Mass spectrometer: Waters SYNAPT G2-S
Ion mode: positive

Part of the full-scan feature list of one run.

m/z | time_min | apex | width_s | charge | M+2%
841.672 | 12.66 | 5.3e2 | 21 | - | -
902.812 | 12.66 | 5.2e2 | 15 | - | -
628.551 | 12.66 | 5.0e2 | 14 | - | -
883.714 | 12.66 | 5.0e2 | 22 | - | -
813.634 | 12.66 | 5.0e2 | 9 | - | -
813.605 | 12.66 | 4.9e2 | 11 | - | -
825.695 | 12.66 | 4.8e2 | 16 | - | -
803.643 | 12.66 | 4.7e2 | 7 | - | -
577.335 | 12.66 | 4.7e2 | 37 | - | -
823.754 | 12.66 | 4.6e2 | 31 | - | -
908.703 | 12.66 | 4.4e2 | 22 | - | -
689.533 | 12.66 | 4.4e2 | 26 | - | -
539.357 | 12.66 | 4.3e2 | 6 | - | -
877.798 | 12.66 | 4.2e2 | 14 | - | -
806.722 | 12.66 | 4.2e2 | 22 | 1 | -
702.537 | 12.66 | 3.8e2 | 13 | - | -
552.506 | 12.66 | 3.3e2 | 49 | - | -
312.362 | 12.66 | 3.3e2 | 30 | - | -
445.263 | 12.68 | 9.2e2 | 31 | - | -
780.596 | 12.68 | 5.9e2 | 12 | - | -
856.729 | 12.68 | 3.9e2 | 24 | - | -
1084.810 | 12.68 | 3.9e2 | 16 | - | -
667.457 | 12.68 | 3.6e2 | 7 | - | -
335.168 | 12.70 | 4.2e2 | 68 | - | -
813.695 | 12.70 | 3.6e2 | 39 | - | -
843.669 | 12.71 | 4.4e2 | 14 | - | -
533.307 | 12.71 | 4.3e2 | 37 | - | -
790.651 | 12.71 | 3.9e2 | 7 | - | -
230.248 | 12.73 | 1.5e3 | 239 | - | -
717.505 | 12.73 | 7.9e2 | 14 | 1 | -
1041.784 | 12.73 | 5.3e2 | 16 | - | -
663.452 | 12.73 | 4.6e2 | 8 | - | -
919.716 | 12.73 | 4.6e2 | 11 | - | -
133.063 | 12.73 | 3.8e2 | 33 | - | -
649.479 | 12.75 | 9.3e2 | 23 | - | -
829.667 | 12.75 | 7.2e2 | 36 | - | -
855.684 | 12.75 | 4.5e2 | 21 | - | -
827.649 | 12.75 | 4.2e2 | 15 | - | -
773.618 | 12.75 | 3.5e2 | 12 | - | -
733.572 | 12.75 | 3.2e2 | 7 | - | -
843.686 | 12.77 | 8.6e2 | 18 | - | -
808.735 | 12.77 | 6.4e2 | 20 | - | -
703.546 | 12.77 | 5.7e2 | 22 | 1 | -
869.708 | 12.77 | 5.6e2 | 15 | - | -
694.630 | 12.77 | 4.6e2 | 18 | 1 | -
720.523 | 12.77 | 4.4e2 | 16 | 1 | -
698.590 | 12.77 | 4.1e2 | 20 | - | -
834.752 | 12.77 | 3.4e2 | 11 | - | -
857.696 | 12.78 | 8.0e2 | 12 | - | -
794.721 | 12.78 | 6.5e2 | 24 | - | -
859.708 | 12.78 | 4.8e2 | 18 | - | -
891.668 | 12.78 | 4.5e2 | 26 | - | -
900.794 | 12.78 | 4.3e2 | 13 | - | -
776.540 | 12.78 | 4.1e2 | 26 | 1 | -
565.517 | 12.78 | 3.6e2 | 57 | - | -
748.553 | 12.78 | 3.2e2 | 12 | - | -
1040.783 | 12.80 | 9.7e2 | 16 | - | -
824.773 | 12.80 | 8.1e2 | 16 | - | -
682.509 | 12.80 | 5.8e2 | 65 | 1 | -
621.362 | 12.80 | 4.1e2 | 11 | - | -
842.671 | 12.80 | 3.8e2 | 17 | - | -
650.479 | 12.80 | 3.6e2 | 8 | - | -
996.748 | 12.82 | 8.6e2 | 4 | 1 | -
844.693 | 12.82 | 5.1e2 | 16 | - | -
550.343 | 12.82 | 5.0e2 | 19 | - | -
815.709 | 12.82 | 4.4e2 | 11 | - | -
877.804 | 12.82 | 4.2e2 | 15 | - | -
579.663 | 12.82 | 4.0e2 | 19 | - | -
747.545 | 12.82 | 3.6e2 | 19 | - | -
782.606 | 12.82 | 3.6e2 | 10 | - | -
790.641 | 12.82 | 3.6e2 | 33 | - | -
731.520 | 12.82 | 3.4e2 | 14 | - | -
732.510 | 12.83 | 1.0e3 | 29 | - | -
539.372 | 12.83 | 4.6e2 | 14 | - | -
898.741 | 12.83 | 4.2e2 | 13 | - | -
701.530 | 12.83 | 4.1e2 | 20 | - | -
776.624 | 12.83 | 4.0e2 | 39 | - | -
921.732 | 12.83 | 3.9e2 | 20 | - | -
782.586 | 12.83 | 3.6e2 | 12 | - | -
700.569 | 12.83 | 3.4e2 | 27 | - | -
864.667 | 12.83 | 3.3e2 | 13 | - | -
702.538 | 12.83 | 3.2e2 | 5 | - | -
970.740 | 12.85 | 5.6e2 | 11 | 1 | -
726.533 | 12.85 | 5.6e2 | 59 | - | -
593.418 | 12.85 | 4.2e2 | 21 | - | -
747.555 | 12.85 | 3.7e2 | 16 | - | -
537.490 | 12.85 | 3.2e2 | 11 | - | -
832.693 | 12.87 | 5.1e2 | 18 | 1 | -
856.681 | 12.87 | 4.0e2 | 5 | - | -
535.470 | 12.87 | 3.6e2 | 22 | - | -
731.580 | 12.87 | 3.6e2 | 15 | - | -
881.755 | 12.87 | 3.4e2 | 16 | - | -
820.648 | 12.87 | 3.4e2 | 22 | - | -
512.380 | 12.87 | 3.4e2 | 24 | - | -
801.641 | 12.87 | 3.4e2 | 21 | - | -
996.755 | 12.89 | 1.6e3 | 12 | 1 | 26
845.697 | 12.89 | 1.2e3 | 18 | - | -
844.681 | 12.89 | 5.4e2 | 10 | - | -
715.492 | 12.89 | 4.3e2 | 8 | - | -
761.608 | 12.89 | 3.8e2 | 38 | - | -
719.521 | 12.90 | 8.4e2 | 16 | - | -
876.795 | 12.90 | 5.0e2 | 18 | - | -
768.705 | 12.90 | 4.8e2 | 25 | 1 | -
801.691 | 12.90 | 4.6e2 | 26 | - | -
677.472 | 12.90 | 4.1e2 | 12 | - | -
715.483 | 12.90 | 3.7e2 | 11 | - | -
489.212 | 12.90 | 3.7e2 | 9 | - | -
783.604 | 12.90 | 3.5e2 | 29 | - | -
815.638 | 12.90 | 3.3e2 | 14 | - | -
917.699 | 12.90 | 3.2e2 | 30 | - | -
831.682 | 12.93 | 9.9e2 | 42 | - | -
824.767 | 12.93 | 9.7e2 | 10 | 1 | -
822.753 | 12.93 | 9.5e2 | 18 | - | -
926.712 | 12.93 | 8.7e2 | 12 | 1 | -
516.423 | 12.93 | 7.6e2 | 14 | - | -
797.737 | 12.93 | 6.8e2 | 7 | - | -
818.669 | 12.93 | 6.8e2 | 24 | - | -
269.099 | 12.93 | 5.9e2 | 24 | - | -
240.233 | 12.93 | 5.8e2 | 31 | - | -
851.789 | 12.93 | 5.4e2 | 10 | - | -
395.206 | 12.93 | 5.2e2 | 51 | - | -
830.672 | 12.93 | 5.1e2 | 9 | - | -
638.482 | 12.93 | 5.1e2 | 51 | - | -
522.384 | 12.93 | 5.1e2 | 12 | - | -
838.787 | 12.93 | 4.8e2 | 46 | - | -
782.723 | 12.93 | 4.7e2 | 22 | 1 | -
811.755 | 12.93 | 4.6e2 | 32 | - | -
804.654 | 12.93 | 4.5e2 | 7 | - | -
954.734 | 12.93 | 4.2e2 | 11 | - | -
732.524 | 12.93 | 4.2e2 | 7 | - | -
837.772 | 12.93 | 4.2e2 | 31 | - | -
855.737 | 12.93 | 4.0e2 | 12 | 1 | -
899.774 | 12.93 | 4.0e2 | 12 | - | -
858.690 | 12.93 | 3.7e2 | 7 | - | -
821.739 | 12.93 | 3.6e2 | 55 | - | -
835.755 | 12.93 | 3.6e2 | 32 | - | -
850.773 | 12.93 | 3.5e2 | 16 | - | -
788.635 | 12.93 | 3.5e2 | 9 | - | -
870.695 | 12.93 | 3.5e2 | 7 | - | -
808.745 | 12.93 | 3.3e2 | 8 | - | -
787.675 | 12.93 | 3.3e2 | 13 | - | -
504.439 | 12.95 | 7.4e2 | 6 | - | -
309.279 | 12.95 | 6.4e2 | 36 | - | -
645.460 | 12.95 | 5.9e2 | 12 | - | -
780.706 | 12.95 | 4.7e2 | 16 | 1 | -
717.562 | 12.95 | 4.5e2 | 11 | - | -
870.656 | 12.95 | 4.4e2 | 30 | 1 | -
923.745 | 12.95 | 3.7e2 | 20 | - | -
900.805 | 12.95 | 3.7e2 | 17 | - | -
809.746 | 12.95 | 3.7e2 | 8 | - | -
520.410 | 12.95 | 3.6e2 | 4 | - | -
882.698 | 12.95 | 3.6e2 | 13 | - | -
626.658 | 12.95 | 3.3e2 | 25 | - | -
1075.836 | 12.97 | 3.6e3 | 5 | 1 | -
383.316 | 12.97 | 2.8e3 | 7 | - | -
1091.810 | 12.97 | 2.5e3 | 4 | 1 | 24
600.425 | 12.97 | 8.6e2 | 7 | - | -
733.536 | 12.97 | 5.5e2 | 20 | 1 | -
1052.814 | 12.97 | 4.5e2 | 13 | 1 | -
738.566 | 12.97 | 4.1e2 | 24 | - | -
870.750 | 12.97 | 3.5e2 | 5 | - | -
712.602 | 12.97 | 3.5e2 | 22 | - | -
313.185 | 12.97 | 3.3e2 | 37 | - | -
952.730 | 12.98 | 2.0e3 | 10 | 1 | -
818.606 | 12.98 | 1.7e3 | 8 | 1 | 23
882.685 | 12.98 | 8.1e2 | 8 | 1 | -
523.471 | 12.98 | 6.0e2 | 16 | 1 | -
829.671 | 12.98 | 5.8e2 | 6 | - | -
682.515 | 12.98 | 5.3e2 | 12 | - | -
909.708 | 12.98 | 5.1e2 | 10 | - | -
826.622 | 13.00 | 5.6e2 | 48 | - | -
814.581 | 13.00 | 5.5e2 | 16 | - | -
695.591 | 13.00 | 4.7e2 | 6 | 1 | -
970.747 | 13.00 | 3.5e2 | 17 | - | -
927.720 | 13.02 | 5.0e2 | 16 | - | -
536.613 | 13.02 | 4.9e2 | 8 | - | -
430.391 | 13.02 | 4.7e2 | 8 | - | -
686.556 | 13.02 | 4.3e2 | 4 | - | -
323.058 | 13.03 | 4.3e3 | 3 | - | -
908.703 | 13.03 | 1.3e3 | 6 | - | -
598.628 | 13.03 | 9.8e2 | 6 | - | -
599.631 | 13.03 | 6.2e2 | 5 | - | -
796.741 | 13.03 | 5.3e2 | 11 | - | -
357.212 | 13.05 | 7.8e2 | 49 | - | -
187.144 | 13.05 | 5.5e2 | 5 | - | -
533.312 | 13.05 | 5.3e2 | 7 | - | -
172.094 | 13.05 | 5.2e2 | 5 | - | -
814.568 | 13.05 | 4.8e2 | 5 | - | -
131.064 | 13.05 | 3.9e2 | 19 | - | -
217.105 | 13.05 | 3.7e2 | 28 | - | -
255.219 | 13.07 | 4.1e3 | 4 | - | -
124.087 | 13.07 | 1.4e3 | 6 | - | -
194.118 | 13.07 | 9.9e2 | 4 | - | -
150.113 | 13.07 | 6.7e2 | 6 | - | -
165.114 | 13.07 | 3.3e2 | 6 | - | -
379.193 | 13.07 | 3.3e2 | 68 | - | -
148.087 | 13.09 | 4.0e2 | 10 | - | -
189.113 | 13.09 | 3.3e2 | 6 | - | -
103.956 | 13.10 | 5.2e2 | 4 | - | -
144.992 | 13.12 | 3.3e3 | 8 | - | -
1101.311 | 13.15 | 6.7e3 | 7 | - | -
1101.250 | 13.15 | 6.6e3 | 7 | - | -
985.273 | 13.15 | 6.3e3 | 6 | - | -
1169.451 | 13.15 | 6.2e3 | 6 | 2 | -
1169.200 | 13.15 | 6.1e3 | 7 | - | -
1097.895 | 13.15 | 5.9e3 | 6 | - | -
1169.263 | 13.15 | 5.8e3 | 6 | - | -
1181.894 | 13.15 | 5.8e3 | 5 | - | -
1036.568 | 13.15 | 5.7e3 | 6 | 3 | -
1181.835 | 13.15 | 5.3e3 | 5 | - | -
1100.899 | 13.15 | 5.2e3 | 5 | 1 | -
1100.782 | 13.15 | 5.1e3 | 7 | - | -
1181.647 | 13.15 | 5.0e3 | 7 | 2 | -
1098.016 | 13.15 | 4.8e3 | 5 | - | -
1101.839 | 13.15 | 4.6e3 | 5 | - | -
1169.139 | 13.15 | 4.5e3 | 6 | - | -
1039.179 | 13.15 | 4.4e3 | 6 | 2 | -
935.712 | 13.15 | 4.3e3 | 6 | 1 | -
1112.552 | 13.15 | 4.3e3 | 6 | - | -
936.363 | 13.15 | 4.2e3 | 6 | - | -
1050.687 | 13.15 | 4.1e3 | 5 | - | -
1050.461 | 13.15 | 4.1e3 | 5 | - | -
1169.013 | 13.15 | 4.1e3 | 6 | 2 | -
1181.708 | 13.15 | 4.0e3 | 7 | - | -
1170.642 | 13.15 | 3.9e3 | 6 | - | -
1166.583 | 13.15 | 3.7e3 | 6 | - | -
1100.835 | 13.15 | 3.5e3 | 7 | - | -
936.562 | 13.15 | 3.5e3 | 6 | - | -
1182.023 | 13.15 | 3.4e3 | 6 | - | -
1169.702 | 13.15 | 3.3e3 | 5 | 1 | -
1050.796 | 13.15 | 3.3e3 | 5 | - | -
1169.832 | 13.15 | 2.9e3 | 8 | - | -
1112.022 | 13.15 | 2.5e3 | 6 | - | -
1182.089 | 13.15 | 2.1e3 | 5 | - | -
1168.950 | 13.15 | 2.0e3 | 7 | - | -
936.164 | 13.15 | 1.9e3 | 6 | - | -
1112.376 | 13.17 | 6.4e3 | 5 | - | -
1100.483 | 13.17 | 6.3e3 | 6 | - | -
1040.624 | 13.17 | 6.0e3 | 5 | - | -
1112.316 | 13.17 | 6.0e3 | 6 | - | -
1169.073 | 13.17 | 5.5e3 | 6 | 2 | -
984.697 | 13.17 | 5.4e3 | 6 | - | -
1100.597 | 13.17 | 5.3e3 | 6 | - | -
1097.545 | 13.17 | 5.2e3 | 6 | - | -
1101.073 | 13.17 | 5.1e3 | 5 | - | -
1112.140 | 13.17 | 5.0e3 | 7 | - | -
1112.433 | 13.17 | 4.9e3 | 6 | - | -
1100.425 | 13.17 | 4.9e3 | 7 | - | -
1100.362 | 13.17 | 4.9e3 | 6 | - | -
984.748 | 13.17 | 4.8e3 | 6 | - | -
936.414 | 13.17 | 4.8e3 | 6 | - | -
1112.495 | 13.17 | 4.6e3 | 6 | - | -
985.801 | 13.17 | 4.6e3 | 6 | - | -
985.434 | 13.17 | 4.5e3 | 8 | - | -
984.644 | 13.17 | 4.5e3 | 6 | - | -
1100.310 | 13.17 | 4.4e3 | 6 | - | -
982.223 | 13.17 | 4.4e3 | 8 | - | -
933.261 | 13.17 | 4.4e3 | 6 | - | -
936.515 | 13.17 | 4.2e3 | 5 | - | -
982.170 | 13.17 | 4.1e3 | 6 | - | -
985.959 | 13.17 | 3.9e3 | 6 | - | -
1112.082 | 13.17 | 3.8e3 | 5 | - | -
1101.196 | 13.17 | 3.6e3 | 8 | - | -
933.213 | 13.17 | 3.5e3 | 5 | - | -
933.161 | 13.17 | 3.4e3 | 6 | - | -
936.310 | 13.17 | 3.3e3 | 6 | - | -
1101.952 | 13.17 | 2.8e3 | 4 | - | -
1098.073 | 13.17 | 2.6e3 | 6 | - | -
1097.427 | 13.17 | 2.5e3 | 9 | - | -
1098.196 | 13.17 | 2.3e3 | 5 | - | -
1098.136 | 13.17 | 1.9e3 | 8 | - | -
1102.010 | 13.17 | 1.9e3 | 7 | - | -
1100.188 | 13.17 | 1.6e3 | 7 | - | -
1097.786 | 13.20 | 6.1e3 | 10 | - | -
1097.954 | 13.20 | 5.5e3 | 7 | - | -
982.275 | 13.20 | 4.4e3 | 8 | - | -
1165.953 | 13.20 | 4.1e3 | 7 | - | -
933.311 | 13.20 | 3.8e3 | 7 | - | -
933.364 | 13.20 | 3.3e3 | 5 | - | -
1169.637 | 13.20 | 3.1e3 | 7 | - | -
1166.519 | 13.20 | 3.0e3 | 7 | - | -
933.110 | 13.20 | 2.8e3 | 7 | - | -
936.616 | 13.20 | 2.6e3 | 6 | - | -
1100.138 | 13.20 | 1.6e3 | 7 | - | -
995.227 | 13.22 | 6.7e3 | 5 | - | -
230.890 | 13.23 | 4.4e3 | 13 | - | -
244.867 | 13.23 | 8.5e2 | 7 | - | -
318.792 | 13.25 | 1.9e3 | 6 | - | -
244.917 | 13.25 | 1.3e3 | 8 | - | -
245.866 | 13.25 | 8.2e2 | 5 | - | -
160.964 | 13.27 | 4.2e3 | 11 | - | -
260.889 | 13.27 | 3.3e3 | 7 | - | -
114.959 | 13.27 | 1.6e3 | 11 | - | -
112.980 | 13.27 | 1.0e3 | 11 | - | -
290.922 | 13.27 | 8.8e2 | 8 | - | -
202.873 | 13.27 | 4.7e2 | 4 | - | -
137.964 | 13.27 | 3.7e2 | 13 | - | -
141.959 | 13.29 | 6.1e3 | 10 | - | -
116.975 | 13.29 | 5.1e3 | 11 | - | -
138.959 | 13.29 | 1.5e3 | 10 | - | -
111.968 | 13.29 | 8.8e2 | 8 | - | -
115.965 | 13.29 | 8.7e2 | 14 | - | -
258.887 | 13.29 | 7.4e2 | 14 | - | -
259.894 | 13.29 | 3.8e2 | 3 | - | -
137.988 | 13.30 | 1.7e3 | 19 | - | -
363.790 | 13.30 | 5.2e2 | 6 | - | -
263.889 | 13.30 | 4.1e2 | 8 | - | -
377.817 | 13.30 | 4.0e2 | 5 | - | -
174.991 | 13.32 | 8.7e2 | 11 | - | -
131.985 | 13.32 | 7.2e2 | 10 | - | -
277.891 | 13.32 | 7.1e2 | 12 | - | -
347.817 | 13.32 | 5.0e2 | 8 | - | -
202.895 | 13.32 | 4.1e2 | 5 | - | -
249.872 | 13.32 | 3.2e2 | 6 | - | -
103.956 | 13.35 | 3.4e2 | 8 | - | -
159.957 | 13.37 | 1.2e3 | 27 | - | -
201.888 | 13.37 | 3.3e2 | 22 | - | -
130.978 | 13.39 | 4.1e2 | 19 | - | -
247.894 | 13.41 | 4.5e2 | 11 | - | -
234.886 | 13.41 | 4.1e2 | 16 | - | -
126.972 | 13.41 | 3.8e2 | 10 | - | -
130.966 | 13.42 | 4.4e2 | 16 | - | -
117.935 | 13.42 | 3.3e2 | 27 | - | -
116.951 | 13.44 | 4.5e2 | 23 | - | -
112.956 | 13.44 | 3.7e2 | 22 | - | -
195.912 | 13.47 | 5.0e2 | 12 | - | -
275.889 | 13.47 | 4.9e2 | 9 | - | -
136.922 | 13.50 | 4.6e2 | 7 | - | -
158.962 | 13.50 | 3.6e2 | 16 | - | -
276.885 | 13.50 | 3.5e2 | 19 | - | -
171.150 | 13.54 | 4.4e2 | 14 | - | -
173.984 | 13.61 | 6.2e2 | 11 | - | -
196.956 | 13.64 | 3.7e2 | 16 | - | -
209.939 | 13.84 | 3.2e2 | 9 | - | -
196.954 | 13.91 | 4.4e2 | 54 | - | -
127.039 | 14.27 | 4.0e2 | 7 | - | -
